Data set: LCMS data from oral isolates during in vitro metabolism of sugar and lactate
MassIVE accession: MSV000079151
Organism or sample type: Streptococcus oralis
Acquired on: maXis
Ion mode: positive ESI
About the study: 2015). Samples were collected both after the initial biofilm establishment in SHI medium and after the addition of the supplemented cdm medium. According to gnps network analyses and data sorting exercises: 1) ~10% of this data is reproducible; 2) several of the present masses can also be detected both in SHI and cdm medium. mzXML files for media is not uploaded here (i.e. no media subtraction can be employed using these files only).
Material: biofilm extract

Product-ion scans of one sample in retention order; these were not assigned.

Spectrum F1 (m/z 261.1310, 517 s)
97.985 ... 8
117.060 ... 8
122.960 ... 8
125.067 ... 8
142.964 ... 9
159.116 ... 7
161.012 ... 11
173.950 ... 9
188.866 ... 4
200.196 ... 7
206.926 ... 7
212.004 ... 6
216.988 ... 7
218.933 ... 10
219.095 ... 8
222.178 ... 9
257.089 ... 10
259.129 ... 8
259.284 ... 11
261.131 ... 100

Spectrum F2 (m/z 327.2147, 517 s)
176.912 ... 16
221.136 ... 15
223.914 ... 8
234.075 ... 8
239.875 ... 11
262.933 ... 11
264.909 ... 16
265.891 ... 13
278.057 ... 13
283.091 ... 11
285.158 ... 8
285.271 ... 17
302.154 ... 16
303.295 ... 14
310.893 ... 13
311.289 ... 17
327.213 ... 100

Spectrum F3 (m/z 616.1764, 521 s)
150.124 ... 9
258.016 ... 8
267.937 ... 8
299.799 ... 9
324.963 ... 10
331.203 ... 8
338.003 ... 8
348.972 ... 8
353.033 ... 8
400.972 ... 8
410.937 ... 9
440.348 ... 9
455.197 ... 9
485.156 ... 9
485.515 ... 8
495.938 ... 9
498.143 ... 8
536.984 ... 9
539.172 ... 8
555.171 ... 13
555.947 ... 19
556.111 ... 10
557.160 ... 64
558.164 ... 43
570.627 ... 13
574.923 ... 8
614.176 ... 12
616.176 ... 100

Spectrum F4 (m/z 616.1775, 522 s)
202.946 ... 8
228.901 ... 10
237.796 ... 11
241.227 ... 10
284.913 ... 9
303.058 ... 8
309.985 ... 7
315.009 ... 8
400.411 ... 12
491.374 ... 8
496.000 ... 11
496.722 ... 9
498.157 ... 10
499.156 ... 7
505.897 ... 8
518.931 ... 7
537.805 ... 7
539.126 ... 8
544.166 ... 7
555.169 ... 13
557.165 ... 43
557.548 ... 7
558.168 ... 21
560.173 ... 8
568.366 ... 10
575.257 ... 9
601.132 ... 10
616.175 ... 100

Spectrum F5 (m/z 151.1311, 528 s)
106.065 ... 2
107.071 ... 2
118.065 ... 2
120.079 ... 9
134.095 ... 40
135.104 ... 100
136.107 ... 17
151.130 ... 11

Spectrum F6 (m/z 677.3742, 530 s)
135.004 ... 9
221.935 ... 9
222.897 ... 11
335.199 ... 8
341.201 ... 7
350.871 ... 11
355.272 ... 9
364.108 ... 8
365.093 ... 11
412.892 ... 7
469.904 ... 9
499.877 ... 9
510.100 ... 11
515.318 ... 23
519.833 ... 8
540.869 ... 8
545.276 ... 9
571.136 ... 7
583.949 ... 10
585.893 ... 8
603.506 ... 7
609.864 ... 8
612.856 ... 8
622.045 ... 7
632.432 ... 8
633.979 ... 9
667.747 ... 8
677.370 ... 100

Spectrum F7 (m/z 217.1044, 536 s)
101.951 ... 8
146.997 ... 6
155.035 ... 8
174.102 ... 11
186.035 ... 8
186.122 ... 8
192.097 ... 11
195.015 ... 8
217.103 ... 100

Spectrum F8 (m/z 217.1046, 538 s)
97.985 ... 9
101.115 ... 8
129.126 ... 10
157.004 ... 7
165.017 ... 5
175.114 ... 11
184.935 ... 9
186.802 ... 5
187.087 ... 8
196.918 ... 6
199.027 ... 6
217.104 ... 100

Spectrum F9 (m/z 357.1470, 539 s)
105.071 ... 7
135.004 ... 5
151.111 ... 5
191.089 ... 10
193.999 ... 9
197.161 ... 7
267.123 ... 9
278.971 ... 8
279.117 ... 5
280.236 ... 11
283.276 ... 11
291.970 ... 7
298.966 ... 11
311.953 ... 5
312.984 ... 6
313.774 ... 7
314.186 ... 19
315.182 ... 8
317.011 ... 12
329.206 ... 7
332.202 ... 7
333.198 ... 10
342.091 ... 7
354.283 ... 11
355.183 ... 8
355.274 ... 10
355.321 ... 9
357.146 ... 100

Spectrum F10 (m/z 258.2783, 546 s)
112.996 ... 10
163.980 ... 7
175.093 ... 10
185.081 ... 11
186.921 ... 10
189.883 ... 11
196.081 ... 10
206.929 ... 9
216.962 ... 11
217.945 ... 8
230.928 ... 6
235.939 ... 11
238.026 ... 9
238.232 ... 6
242.961 ... 8
256.184 ... 8
256.257 ... 7
258.278 ... 100

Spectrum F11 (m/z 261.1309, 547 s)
114.955 ... 8
140.913 ... 6
153.957 ... 11
169.053 ... 4
184.973 ... 9
189.957 ... 8
200.092 ... 4
203.144 ... 9
217.945 ... 8
219.933 ... 7
238.899 ... 6
241.267 ... 8
257.089 ... 7
259.075 ... 8
261.130 ... 100

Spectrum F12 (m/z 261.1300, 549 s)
130.999 ... 9
136.016 ... 12
139.114 ... 10
150.019 ... 14
190.967 ... 9
193.000 ... 11
193.069 ... 9
203.139 ... 11
205.186 ... 12
221.162 ... 12
222.179 ... 13
234.005 ... 7
259.279 ... 19
261.131 ... 100

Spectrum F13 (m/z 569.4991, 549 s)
170.155 ... 100
171.165 ... 20
190.995 ... 19
292.916 ... 14
293.288 ... 14
324.959 ... 15
339.294 ... 26
340.303 ... 33
350.856 ... 9
355.959 ... 13
358.159 ... 11
366.276 ... 15
426.213 ... 21
426.386 ... 17
434.977 ... 16
448.260 ... 15
448.841 ... 12
464.870 ... 16
473.335 ... 14
474.935 ... 10
496.354 ... 20
497.863 ... 17
503.840 ... 9
505.857 ... 16
506.318 ... 14
522.973 ... 17
548.086 ... 13
569.491 ... 81

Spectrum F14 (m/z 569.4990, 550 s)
115.073 ... 7
170.153 ... 100
171.155 ... 13
184.077 ... 8
184.132 ... 8
214.177 ... 10
215.931 ... 7
257.240 ... 7
269.000 ... 6
277.003 ... 10
280.989 ... 7
284.110 ... 7
309.120 ... 9
309.946 ... 7
330.341 ... 11
339.299 ... 39
340.297 ... 12
340.789 ... 7
371.870 ... 6
415.817 ... 8
462.752 ... 7
501.195 ... 7
503.894 ... 6
507.241 ... 6
521.918 ... 8
535.693 ... 7
566.233 ... 7
569.506 ... 27

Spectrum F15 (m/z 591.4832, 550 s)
170.154 ... 7
256.003 ... 8
340.991 ... 9
361.285 ... 7
371.191 ... 7
379.182 ... 8
383.142 ... 6
398.871 ... 6
405.861 ... 6
414.945 ... 6
442.296 ... 6
455.010 ... 7
466.446 ... 7
471.942 ... 5
485.059 ... 5
485.980 ... 4
498.876 ... 5
506.945 ... 11
507.277 ... 7
513.540 ... 7
528.107 ... 6
530.097 ... 5
532.781 ... 6
545.750 ... 6
573.476 ... 6
574.456 ... 6
589.343 ... 9
591.482 ... 100

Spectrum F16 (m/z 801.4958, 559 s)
112.954 ... 10
233.126 ... 6
319.116 ... 7
398.955 ... 5
401.945 ... 5
412.860 ... 7
456.723 ... 6
477.171 ... 6
481.210 ... 5
484.959 ... 7
540.023 ... 8
555.229 ... 7
558.761 ... 8
582.209 ... 6
595.335 ... 9
606.924 ... 6
611.812 ... 8
616.908 ... 5
643.996 ... 8
644.032 ... 6
684.806 ... 8
688.769 ... 6
689.773 ... 6
691.849 ... 6
714.888 ... 6
753.289 ... 7
765.172 ... 6
801.495 ... 100

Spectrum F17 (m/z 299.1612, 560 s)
113.089 ... 8
157.122 ... 8
186.922 ... 8
187.036 ... 7
188.935 ... 9
196.170 ... 10
203.136 ... 12
218.995 ... 12
226.945 ... 10
230.064 ... 11
232.920 ... 12
234.222 ... 8
243.132 ... 11
245.219 ... 11
247.242 ... 7
249.249 ... 8
257.016 ... 11
257.246 ... 18
258.278 ... 30
258.953 ... 11
259.133 ... 11
259.290 ... 8
265.253 ... 10
273.941 ... 10
277.952 ... 11
280.252 ... 10
297.239 ... 10
299.161 ... 100

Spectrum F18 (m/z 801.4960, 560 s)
119.084 ... 10
184.071 ... 9
198.999 ... 10
270.985 ... 7
338.270 ... 8
343.315 ... 9
371.157 ... 7
373.165 ... 7
385.780 ... 7
412.023 ... 7
425.282 ... 10
436.776 ... 8
502.952 ... 8
528.793 ... 8
539.903 ... 7
541.435 ... 9
551.521 ... 7
574.799 ... 7
575.816 ... 7
579.797 ... 7
581.902 ... 9
636.910 ... 8
647.000 ... 7
655.757 ... 8
720.390 ... 7
729.425 ... 10
731.146 ... 8
801.495 ... 100

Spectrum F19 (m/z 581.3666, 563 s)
116.050 ... 6
160.984 ... 6
176.069 ... 4
186.079 ... 4
188.069 ... 6
214.119 ... 5
215.075 ... 4
217.114 ... 4
232.089 ... 6
245.100 ... 7
314.938 ... 4
332.178 ... 5
335.257 ... 4
336.888 ... 4
370.118 ... 5
371.172 ... 4
376.973 ... 5
388.160 ... 4
433.331 ... 4
436.722 ... 5
448.893 ... 4
456.553 ... 7
477.972 ... 4
486.134 ... 4
507.865 ... 4
512.107 ... 4
565.367 ... 4
581.364 ... 100

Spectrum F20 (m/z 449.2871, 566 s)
111.039 ... 7
121.100 ... 8
127.031 ... 7
128.041 ... 7
156.073 ... 7
183.088 ... 8
206.903 ... 7
218.904 ... 6
246.301 ... 8
285.864 ... 9
290.975 ... 9
293.117 ... 9
309.904 ... 12
311.181 ... 9
316.137 ... 7
334.915 ... 6
337.158 ... 6
367.229 ... 10
368.879 ... 5
401.146 ... 9
407.185 ... 7
414.929 ... 7
417.031 ... 8
419.180 ... 8
436.011 ... 6
442.192 ... 6
447.144 ... 8
449.285 ... 100

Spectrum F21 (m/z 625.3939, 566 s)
99.993 ... 6
206.966 ... 5
208.965 ... 5
269.936 ... 5
287.952 ... 5
289.943 ... 11
329.968 ... 12
331.951 ... 7
332.934 ... 6
341.146 ... 5
351.962 ... 8
393.970 ... 11
455.988 ... 5
468.805 ... 6
474.900 ... 5
475.994 ... 14
476.081 ... 5
477.996 ... 12
497.832 ... 5
497.983 ... 6
540.003 ... 16
541.014 ... 16
542.024 ... 5
558.011 ... 12
622.029 ... 100
622.224 ... 7
623.031 ... 51
625.390 ... 23

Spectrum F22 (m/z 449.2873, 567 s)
127.031 ... 6
186.084 ... 6
188.069 ... 6
199.094 ... 6
201.075 ... 5
211.034 ... 6
237.873 ... 5
280.996 ... 6
287.921 ... 5
337.170 ... 6
347.101 ... 5
359.252 ... 5
394.487 ... 7
400.172 ... 6
400.789 ... 5
404.199 ... 5
409.015 ... 5
420.171 ... 6
424.174 ... 5
426.325 ... 5
427.328 ... 5
427.814 ... 5
430.201 ... 5
431.002 ... 5
442.531 ... 7
444.845 ... 5
447.271 ... 5
449.285 ... 100

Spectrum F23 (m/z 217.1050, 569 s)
140.064 ... 4
141.959 ... 8
146.999 ... 6
150.898 ... 7
158.928 ... 9
159.096 ... 9
165.060 ... 11
167.210 ... 6
170.100 ... 7
174.980 ... 9
176.931 ... 6
176.955 ... 8
180.903 ... 8
189.042 ... 8
191.111 ... 8
201.118 ... 6
203.022 ... 6
211.078 ... 4
217.104 ... 100

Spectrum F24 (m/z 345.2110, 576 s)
105.033 ... 22
147.077 ... 14
157.911 ... 8
162.930 ... 6
163.075 ... 100
164.077 ... 16
165.082 ... 8
175.075 ... 8
231.101 ... 10
242.840 ... 7
263.114 ... 7
264.902 ... 11
266.112 ... 7
279.230 ... 9
310.347 ... 5
325.217 ... 8
327.183 ... 10
328.192 ... 9
343.141 ... 9
343.226 ... 20

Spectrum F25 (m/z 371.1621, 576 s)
105.073 ... 12
120.979 ... 14
130.055 ... 14
135.117 ... 12
161.126 ... 13
223.171 ... 11
232.923 ... 14
249.035 ... 12
255.872 ... 16
271.929 ... 13
281.901 ... 14
304.970 ... 12
313.985 ... 14
319.247 ... 13
325.332 ... 12
327.184 ... 13
328.213 ... 13
334.048 ... 12
335.297 ... 13
337.696 ... 17
339.167 ... 12
340.004 ... 17
341.010 ... 14
345.305 ... 14
347.995 ... 12
349.009 ... 14
352.319 ... 13
371.162 ... 100

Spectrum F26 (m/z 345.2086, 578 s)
105.032 ... 23
106.035 ... 6
143.877 ... 12
151.015 ... 9
158.953 ... 13
163.074 ... 100
164.077 ... 21
199.909 ... 9
248.957 ... 8
251.138 ... 10
274.944 ... 8
286.305 ... 12
286.952 ... 5
296.925 ... 11
303.911 ... 10
309.172 ... 14
324.231 ... 8
327.194 ... 5
328.210 ... 10
343.167 ... 11
343.221 ... 9
345.205 ... 9

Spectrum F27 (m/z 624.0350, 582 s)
287.948 ... 2
289.949 ... 3
329.962 ... 3
331.951 ... 3
351.961 ... 3
393.971 ... 4
411.983 ... 2
413.977 ... 2
416.966 ... 2
455.985 ... 6
475.993 ... 4
477.994 ... 5
540.003 ... 12
558.014 ... 6
622.028 ... 100
624.026 ... 4

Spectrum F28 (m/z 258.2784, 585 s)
151.054 ... 5
156.889 ... 6
172.974 ... 3
200.802 ... 3
214.218 ... 6
246.086 ... 7
256.302 ... 14
258.279 ... 100

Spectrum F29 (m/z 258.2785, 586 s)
122.105 ... 11
139.006 ... 6
158.925 ... 6
160.982 ... 9
172.896 ... 6
186.883 ... 6
189.053 ... 7
202.042 ... 6
217.082 ... 5
217.117 ... 7
219.019 ... 5
229.944 ... 5
231.973 ... 9
237.986 ... 8
240.263 ... 4
245.125 ... 6
256.260 ... 6
256.299 ... 11
258.278 ... 100

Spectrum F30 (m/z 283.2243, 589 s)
91.056 ... 30
105.065 ... 29
108.085 ... 23
111.121 ... 26
123.964 ... 28
130.062 ... 28
141.144 ... 26
161.131 ... 44
163.150 ... 35
167.145 ... 23
180.178 ... 25
201.974 ... 32
218.892 ... 22
219.930 ... 34
220.964 ... 20
223.944 ... 20
228.955 ... 36
235.955 ... 28
239.154 ... 25
243.136 ... 27
245.221 ... 30
249.139 ... 37
251.914 ... 26
257.996 ... 23
258.908 ... 36
263.233 ... 24
281.146 ... 24
283.225 ... 100

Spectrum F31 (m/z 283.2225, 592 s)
96.084 ... 56
112.992 ... 62
143.991 ... 76
147.113 ... 49
151.027 ... 43
169.096 ... 62
188.916 ... 71
213.104 ... 78
219.022 ... 41
219.075 ... 54
222.181 ... 51
238.007 ... 68
258.144 ... 53
263.230 ... 63
275.153 ... 77
278.921 ... 65
281.269 ... 80
283.223 ... 100

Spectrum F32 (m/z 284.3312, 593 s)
99.119 ... 10
110.970 ... 9
145.121 ... 4
157.101 ... 8
159.033 ... 6
171.121 ... 12
177.164 ... 9
183.121 ... 7
186.030 ... 9
193.894 ... 7
201.025 ... 7
207.940 ... 7
229.003 ... 5
236.873 ... 7
245.184 ... 7
258.145 ... 9
266.180 ... 5
268.292 ... 5
269.117 ... 7
271.132 ... 6
282.281 ... 11
284.330 ... 100

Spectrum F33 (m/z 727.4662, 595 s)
200.112 ... 14
291.219 ... 12
360.876 ... 16
391.161 ... 13
402.815 ... 7
406.928 ... 11
416.954 ... 8
426.181 ... 10
444.946 ... 12
462.911 ... 8
480.254 ... 9
481.166 ... 10
506.829 ... 7
533.903 ... 8
543.399 ... 11
546.168 ... 12
550.782 ... 10
576.757 ... 8
589.569 ... 8
599.898 ... 8
624.927 ... 8
663.526 ... 13
665.727 ... 10
679.980 ... 8
696.432 ... 11
699.897 ... 12
725.425 ... 10
727.458 ... 100

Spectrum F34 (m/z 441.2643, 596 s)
134.999 ... 9
203.036 ... 11
218.960 ... 10
240.856 ... 11
254.156 ... 10
258.141 ... 9
268.859 ... 8
269.293 ... 9
271.909 ... 10
283.128 ... 12
298.956 ... 10
301.217 ... 14
303.869 ... 14
304.939 ... 9
330.131 ... 10
353.890 ... 15
360.744 ... 11
369.127 ... 9
371.770 ... 9
372.016 ... 11
393.807 ... 8
398.462 ... 9
398.859 ... 9
415.326 ... 12
438.508 ... 7
439.330 ... 9
439.513 ... 9
441.263 ... 100

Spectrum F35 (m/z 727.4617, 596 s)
120.075 ... 9
135.117 ... 10
162.917 ... 10
193.193 ... 8
244.113 ... 9
359.124 ... 12
408.850 ... 11
412.884 ... 10
441.276 ... 8
445.193 ... 13
447.346 ... 9
455.316 ... 9
462.919 ... 12
489.734 ... 8
493.348 ... 9
498.049 ... 12
529.273 ... 8
582.358 ... 9
589.551 ... 17
596.841 ... 11
604.034 ... 10
605.140 ... 8
606.733 ... 13
620.269 ... 9
640.858 ... 9
645.017 ... 13
660.612 ... 13
727.455 ... 100

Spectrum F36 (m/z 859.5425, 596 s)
239.102 ... 12
239.160 ... 12
258.109 ... 11
295.186 ... 10
360.960 ... 8
362.750 ... 16
393.310 ... 8
401.028 ... 12
405.004 ... 9
487.350 ... 13
530.978 ... 8
593.864 ... 10
606.836 ... 10
610.061 ... 9
627.731 ... 8
644.991 ... 9
645.259 ... 9
662.860 ... 10
668.838 ... 12
753.425 ... 10
761.087 ... 9
762.631 ... 9
763.736 ... 11
765.282 ... 13
813.528 ... 10
824.052 ... 11
857.260 ... 10
859.538 ... 100

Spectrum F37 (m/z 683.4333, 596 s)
142.080 ... 6
155.068 ... 5
155.122 ... 8
174.063 ... 6
227.118 ... 7
246.948 ... 8
260.940 ... 6
271.178 ... 7
294.919 ... 8
304.855 ... 7
319.205 ... 6
331.170 ... 6
375.205 ... 8
392.939 ... 5
413.774 ... 7
445.051 ... 10
455.779 ... 7
477.832 ... 5
528.857 ... 7
551.040 ... 6
573.092 ... 7
575.725 ... 8
590.953 ... 8
592.817 ... 8
617.017 ... 5
644.026 ... 12
658.833 ... 6
683.437 ... 100

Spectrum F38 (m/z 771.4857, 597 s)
175.143 ... 7
185.989 ... 8
226.954 ... 7
270.975 ... 7
280.996 ... 6
284.926 ... 9
319.230 ... 10
322.982 ... 7
393.314 ... 6
410.840 ... 6
420.220 ... 7
432.213 ... 11
432.859 ... 8
437.217 ... 9
467.207 ... 6
518.926 ... 6
543.307 ... 6
584.016 ... 8
617.724 ... 6
627.916 ... 8
685.379 ... 11
686.390 ... 6
703.234 ... 6
723.808 ... 6
730.559 ... 8
743.158 ... 6
746.036 ... 6
771.485 ... 100

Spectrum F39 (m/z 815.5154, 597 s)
104.105 ... 11
135.011 ... 9
149.019 ... 11
184.071 ... 57
185.073 ... 10
186.076 ... 10
200.952 ... 8
219.971 ... 10
281.934 ... 9
320.005 ... 7
395.183 ... 7
442.849 ... 10
452.878 ... 8
475.226 ... 9
550.890 ... 8
578.781 ... 10
586.983 ... 8
614.878 ... 11
620.824 ... 9
638.880 ... 7
708.909 ... 12
719.979 ... 7
731.049 ... 8
742.371 ... 8
757.265 ... 8
771.152 ... 8
813.674 ... 12
815.513 ... 100

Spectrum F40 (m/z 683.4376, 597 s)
200.104 ... 8
226.951 ... 6
271.158 ... 7
273.128 ... 7
279.074 ... 6
331.174 ... 7
349.017 ... 7
355.813 ... 6
365.123 ... 7
437.363 ... 7
438.834 ... 6
442.879 ... 8
469.921 ... 6
501.966 ... 8
526.708 ... 8
551.544 ... 7
571.183 ... 7
588.937 ... 8
603.858 ... 6
619.689 ... 7
629.677 ... 11
643.673 ... 6
643.946 ... 6
643.986 ... 7
649.736 ... 6
668.791 ... 9
681.378 ... 6
683.436 ... 100

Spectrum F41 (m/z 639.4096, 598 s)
109.102 ... 10
241.116 ... 7
267.937 ... 9
271.057 ... 9
278.161 ... 8
287.151 ... 8
294.103 ... 8
298.853 ... 8
301.138 ... 13
303.145 ... 12
314.218 ... 8
334.893 ... 8
335.119 ... 8
342.084 ... 9
363.850 ... 9
364.926 ... 7
376.965 ... 9
408.950 ... 11
427.892 ... 8
428.209 ... 7
449.859 ... 9
482.223 ... 9
513.225 ... 10
513.265 ... 7
556.886 ... 7
583.065 ... 8
605.547 ... 7
639.407 ... 100

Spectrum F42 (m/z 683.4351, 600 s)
171.064 ... 3
234.048 ... 4
236.147 ... 4
270.975 ... 2
271.154 ... 4
274.188 ... 2
286.201 ... 3
300.862 ... 3
369.927 ... 3
375.209 ... 2
388.280 ... 2
473.933 ... 3
477.693 ... 3
494.029 ... 3
517.118 ... 3
521.131 ... 3
530.546 ... 3
558.817 ... 3
560.809 ... 2
562.073 ... 2
592.841 ... 3
595.456 ... 3
630.336 ... 3
639.096 ... 3
649.361 ... 3
680.463 ... 3
681.403 ... 3
683.435 ... 100

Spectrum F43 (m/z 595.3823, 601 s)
141.050 ... 10
170.153 ... 22
171.155 ... 12
184.102 ... 9
198.186 ... 19
199.091 ... 9
218.071 ... 8
224.168 ... 12
227.126 ... 9
247.151 ... 8
262.108 ... 8
293.165 ... 10
318.164 ... 7
327.225 ... 8
328.232 ... 8
339.294 ... 10
339.343 ... 8
360.306 ... 11
367.340 ... 18
405.292 ... 7
415.127 ... 10
486.327 ... 10
509.125 ... 7
510.150 ... 7
531.188 ... 8
571.140 ... 9
593.486 ... 10
595.378 ... 100

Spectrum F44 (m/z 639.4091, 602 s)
132.958 ... 2
216.098 ... 2
287.145 ... 2
313.206 ... 2
327.236 ... 4
328.235 ... 3
337.191 ... 2
376.919 ... 2
394.934 ... 2
395.258 ... 3
398.946 ... 2
403.275 ... 2
404.283 ... 2
407.209 ... 2
431.960 ... 3
464.059 ... 2
465.282 ... 3
470.815 ... 2
472.128 ... 3
485.103 ... 2
512.170 ... 2
513.274 ... 2
516.281 ... 2
528.865 ... 3
553.297 ... 4
554.346 ... 2
567.318 ... 3
639.406 ... 100

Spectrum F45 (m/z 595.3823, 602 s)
99.985 ... 6
137.975 ... 6
156.070 ... 5
170.161 ... 5
230.119 ... 4
246.104 ... 5
248.082 ... 5
303.141 ... 4
334.179 ... 5
343.086 ... 5
367.323 ... 4
392.998 ... 5
422.851 ... 5
433.165 ... 7
436.943 ... 5
442.916 ... 6
450.281 ... 4
453.398 ... 4
469.236 ... 5
478.912 ... 5
509.271 ... 9
510.253 ... 5
519.021 ... 4
539.926 ... 4
556.350 ... 5
560.079 ... 5
579.384 ... 4
595.383 ... 100

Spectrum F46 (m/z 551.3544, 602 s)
107.970 ... 12
115.960 ... 8
127.034 ... 11
139.107 ... 10
155.063 ... 7
156.070 ... 8
187.085 ... 9
188.058 ... 7
227.131 ... 9
229.105 ... 10
231.089 ... 10
242.140 ... 8
260.124 ... 8
274.149 ... 8
287.158 ... 7
323.833 ... 11
327.212 ... 8
410.896 ... 7
418.968 ... 8
427.414 ... 9
453.941 ... 10
465.260 ... 7
466.265 ... 12
497.934 ... 7
503.282 ... 8
525.251 ... 8
534.234 ... 11
551.356 ... 100

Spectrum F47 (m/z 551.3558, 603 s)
111.046 ... 6
156.083 ... 6
170.086 ... 6
175.106 ... 7
183.102 ... 13
186.090 ... 7
199.091 ... 8
214.122 ... 6
229.102 ... 6
232.082 ... 6
243.116 ... 6
287.146 ... 7
306.672 ... 9
316.954 ... 6
335.851 ... 6
344.887 ... 8
358.853 ... 5
425.199 ... 6
436.801 ... 5
449.242 ... 6
465.245 ... 6
467.203 ... 6
497.872 ... 7
505.002 ... 7
532.607 ... 6
549.280 ... 7
549.415 ... 6
551.356 ... 100

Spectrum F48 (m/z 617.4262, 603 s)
135.078 ... 43
211.124 ... 34
221.127 ... 38
229.033 ... 36
251.062 ... 49
253.138 ... 46
292.232 ... 44
292.923 ... 41
296.939 ... 42
303.134 ... 36
309.950 ... 41
311.954 ... 40
318.920 ... 37
352.936 ... 42
379.268 ... 43
380.284 ... 39
393.970 ... 38
424.937 ... 34
428.229 ... 37
455.986 ... 51
515.057 ... 36
540.007 ... 34
545.475 ... 40
556.904 ... 37
557.160 ... 100
598.340 ... 47
615.381 ... 36
617.423 ... 95

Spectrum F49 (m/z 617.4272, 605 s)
105.071 ... 40
119.048 ... 44
121.102 ... 44
133.077 ... 46
134.997 ... 40
148.963 ... 44
165.099 ... 48
185.897 ... 42
221.142 ... 45
228.970 ... 41
267.935 ... 58
274.934 ... 45
290.004 ... 40
336.957 ... 40
393.967 ... 75
397.870 ... 44
405.965 ... 52
413.968 ... 42
415.974 ... 61
456.825 ... 40
473.175 ... 43
477.986 ... 91
540.015 ... 94
557.166 ... 100
558.166 ... 42
603.408 ... 41
615.421 ... 41
617.431 ... 73

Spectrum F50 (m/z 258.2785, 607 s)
145.013 ... 6
146.072 ... 10
154.068 ... 13
158.935 ... 12
160.929 ... 9
171.197 ... 8
192.933 ... 13
193.944 ... 9
214.917 ... 8
215.090 ... 12
216.930 ... 12
221.008 ... 12
228.232 ... 14
240.263 ... 12
242.195 ... 14
243.206 ... 12
256.203 ... 8
258.277 ... 100

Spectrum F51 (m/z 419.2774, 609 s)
115.038 ... 6
168.993 ... 5
171.061 ... 7
175.958 ... 7
182.155 ... 6
195.981 ... 6
250.942 ... 7
262.898 ... 5
264.274 ... 9
271.014 ... 8
278.131 ... 6
291.929 ... 12
293.138 ... 6
294.137 ... 6
303.314 ... 5
307.826 ... 8
308.868 ... 7
330.352 ... 5
331.938 ... 6
336.220 ... 5
339.211 ... 6
360.929 ... 5
379.973 ... 7
404.167 ... 6
417.247 ... 7
417.291 ... 5
417.324 ... 5
419.275 ... 100
